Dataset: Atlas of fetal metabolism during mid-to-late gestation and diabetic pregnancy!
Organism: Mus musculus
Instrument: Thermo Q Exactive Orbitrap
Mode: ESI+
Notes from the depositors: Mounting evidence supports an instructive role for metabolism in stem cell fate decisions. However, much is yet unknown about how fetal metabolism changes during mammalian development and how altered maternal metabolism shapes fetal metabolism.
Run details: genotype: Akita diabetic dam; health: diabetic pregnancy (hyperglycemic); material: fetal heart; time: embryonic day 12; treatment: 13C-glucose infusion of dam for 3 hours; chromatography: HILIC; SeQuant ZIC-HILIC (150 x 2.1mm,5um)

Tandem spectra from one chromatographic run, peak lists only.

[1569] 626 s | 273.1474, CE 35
MZ;int
98.0094;21
212.0951;1000
247.3017;27

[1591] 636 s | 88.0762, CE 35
MZ;int
72.0814;1000
82.8430;132

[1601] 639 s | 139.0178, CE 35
MZ;int
50.9144;76
56.9656;1000
116.0025;112

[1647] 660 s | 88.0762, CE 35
MZ;int
53.8804;96
58.3165;88
61.7976;86
64.8581;91
72.0814;1000
84.0970;104

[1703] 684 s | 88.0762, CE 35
MZ;int
51.9569;93
57.3810;77
67.0877;99
70.3321;90
71.5458;96
72.0815;1000

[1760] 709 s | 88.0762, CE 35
MZ;int
50.8811;129
54.4627;130
58.7634;109
65.3863;115
71.9436;138
72.0815;1000
73.0848;175
76.2596;137
83.3941;139

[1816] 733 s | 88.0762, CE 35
MZ;int
57.0175;110
72.0816;1000
73.0849;198
74.9441;125

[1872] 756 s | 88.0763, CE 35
MZ;int
54.0318;117
72.0815;1000
73.0849;147

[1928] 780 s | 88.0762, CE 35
MZ;int
51.2051;120
51.5448;94
70.4166;108
72.0816;1000

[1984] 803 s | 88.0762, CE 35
MZ;int
72.0814;1000
73.0848;221
79.0415;105

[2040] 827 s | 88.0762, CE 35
MZ;int
57.9647;118
66.2810;129
72.0815;1000
73.0850;213
79.2454;150

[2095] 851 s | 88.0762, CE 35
MZ;int
53.7671;148
56.8338;119
62.3057;126
72.0815;1000
72.3409;153
73.0849;297
81.9539;132
84.2911;122

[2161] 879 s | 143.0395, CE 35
MZ;int
83.9449;24
85.9932;25
90.0582;25
97.0080;175
120.0238;1000
124.9379;51
131.9784;26
143.0400;38

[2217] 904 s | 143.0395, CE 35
MZ;int
84.0788;22
97.0081;137
98.0606;33
102.0136;25
120.0238;1000
143.0397;31

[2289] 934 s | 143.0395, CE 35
MZ;int
78.9978;27
85.9865;21
97.0077;151
120.0238;1000
124.9389;23
143.0400;53

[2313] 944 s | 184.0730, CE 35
MZ;int
55.1533;120
57.3370;127
86.0972;294
86.1873;134
125.0000;248
125.6862;162
155.7491;150
158.2849;152
184.0738;1000

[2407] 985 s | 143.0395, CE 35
MZ;int
97.0080;140
97.1018;29
100.0251;25
102.0135;30
120.0238;1000
126.0384;21
143.0397;52

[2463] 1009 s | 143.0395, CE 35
MZ;int
97.0082;158
120.0238;1000
143.0399;46

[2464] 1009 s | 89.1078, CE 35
MZ;int
72.0449;22
72.0814;1000

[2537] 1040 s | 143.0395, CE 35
MZ;int
78.9980;28
97.0079;157
97.0656;32
97.1022;32
102.0134;37
120.0238;1000
120.0607;23
124.9377;33
143.0402;40

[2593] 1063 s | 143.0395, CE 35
MZ;int
78.9978;23
97.0078;140
102.0137;43
110.0313;25
120.0237;1000
127.9167;23

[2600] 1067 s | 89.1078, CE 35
MZ;int
72.0453;26
72.0815;1000

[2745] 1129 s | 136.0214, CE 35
MZ;int
75.0718;38
86.0661;32
136.0215;1000

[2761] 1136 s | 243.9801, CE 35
MZ;int
81.6315;824
85.2508;756
93.3526;841
119.4890;1000
122.8271;776

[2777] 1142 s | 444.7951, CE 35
MZ;int
77.0601;24
107.9365;22
160.9012;186
169.0241;27
176.8753;1000
205.9501;31
282.8409;57

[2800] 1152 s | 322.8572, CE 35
MZ;int
55.0747;22
86.0613;25
94.9301;36
160.8811;37
160.9013;1000
176.8754;736
253.2550;28

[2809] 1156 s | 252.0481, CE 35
MZ;int
155.0710;298
162.9659;1000
173.0818;709
252.0511;892

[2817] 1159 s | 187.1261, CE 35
MZ;int
88.0225;1000
155.8818;221
162.9003;550
187.1271;492

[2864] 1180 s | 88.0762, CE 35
MZ;int
54.4142;109
60.3100;136
65.5150;126
72.0814;1000
72.5326;120
73.0850;429
73.5257;126
84.5551;124
84.9853;153

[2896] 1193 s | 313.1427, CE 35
MZ;int
91.0547;1000
144.9277;78
149.0233;439
164.1082;21
176.1073;31
192.9365;21
193.1342;72
239.1403;33
286.8806;79
303.7146;22
